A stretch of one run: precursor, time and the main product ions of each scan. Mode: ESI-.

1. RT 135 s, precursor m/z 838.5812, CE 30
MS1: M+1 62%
msms = [(301.2146, 140), (303.2269, 23), (303.2434, 46), (709.5207, 23), (749.5269, 48), (753.5471, 24), (756.5682, 72), (756.6184, 72), (764.5223, 794), (764.5489, 999), (764.6146, 24), (778.5685, 453), (778.5941, 97), (780.5784, 171), (781.5753, 61), (781.5973, 43), (781.6210, 24), (820.5429, 62)]

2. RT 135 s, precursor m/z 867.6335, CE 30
msms = [(303.2322, 46), (734.5158, 26), (747.4952, 30), (780.5909, 999), (790.5331, 95), (792.5466, 92), (792.5991, 31), (792.6111, 48), (793.5505, 920), (795.5583, 27), (805.5508, 140), (854.5880, 32), (854.6252, 155), (867.6458, 64)]

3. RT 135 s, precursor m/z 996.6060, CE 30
msms = [(61.9896, 206), (148.0035, 53), (303.2367, 114), (397.1347, 173), (677.3605, 57), (722.5267, 263), (830.5636, 282), (936.5344, 133), (936.5602, 200), (936.5793, 999)]

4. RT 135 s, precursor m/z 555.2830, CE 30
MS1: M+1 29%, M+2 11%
msms = [(225.0069, 10), (555.2847, 999)]

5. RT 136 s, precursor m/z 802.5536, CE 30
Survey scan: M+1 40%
msms = [(303.2318, 34), (681.4757, 37), (728.5525, 165), (750.5320, 49), (752.5590, 999), (776.5571, 32), (802.5527, 195)]

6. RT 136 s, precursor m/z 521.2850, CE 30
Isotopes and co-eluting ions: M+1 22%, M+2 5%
msms = [(152.9926, 48), (227.0244, 39), (293.2245, 66), (293.2520, 999), (521.2773, 506)]

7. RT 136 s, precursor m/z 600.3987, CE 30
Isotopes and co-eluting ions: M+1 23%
msms = [(239.2440, 42), (267.2723, 53), (301.2106, 28), (375.2200, 31), (375.2327, 114), (403.2626, 156), (600.3980, 999)]

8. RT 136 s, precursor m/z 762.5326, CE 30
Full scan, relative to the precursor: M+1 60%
msms = [(301.2170, 79), (303.2308, 71), (462.2980, 33), (464.3051, 67), (748.5328, 999), (762.5220, 198), (762.5428, 95)]

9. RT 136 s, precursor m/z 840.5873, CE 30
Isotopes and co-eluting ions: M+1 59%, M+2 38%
msms = [(303.2318, 44), (751.5414, 39), (766.5495, 999), (779.5704, 47), (780.5927, 207), (781.5099, 27), (790.5479, 35)]

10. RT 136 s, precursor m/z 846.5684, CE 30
msms = [(61.9900, 26), (281.2440, 55), (303.2355, 114), (725.5049, 132), (750.5334, 224), (750.5623, 45), (766.5527, 927), (772.5103, 91), (772.5540, 999), (772.6028, 590), (780.5664, 274), (780.5922, 91), (794.5608, 369), (796.5800, 622), (812.5551, 279), (812.5837, 303), (814.5699, 93), (814.6160, 140), (840.6117, 95), (840.6483, 189)]

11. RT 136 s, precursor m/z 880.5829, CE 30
msms = [(805.5746, 26), (806.6099, 999), (880.5776, 24)]

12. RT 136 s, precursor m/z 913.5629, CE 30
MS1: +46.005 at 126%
msms = [(303.2335, 21), (720.4733, 34), (721.5022, 69), (722.5133, 999), (724.5244, 41), (750.5461, 49)]

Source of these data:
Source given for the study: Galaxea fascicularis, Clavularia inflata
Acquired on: ABI Sciex 6600 TripleTOF
Study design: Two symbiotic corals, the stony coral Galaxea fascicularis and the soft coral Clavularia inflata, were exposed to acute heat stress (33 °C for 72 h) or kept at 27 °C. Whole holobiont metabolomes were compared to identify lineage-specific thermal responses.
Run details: method: HILIC, negative mode; time: 72 h; material: whole coral holobiont; treatment: heat stress (33 °C); chromatography: HILIC; ACQUITY UPLC BEH Amide (100 x 2.1mm,1.7um)
Study: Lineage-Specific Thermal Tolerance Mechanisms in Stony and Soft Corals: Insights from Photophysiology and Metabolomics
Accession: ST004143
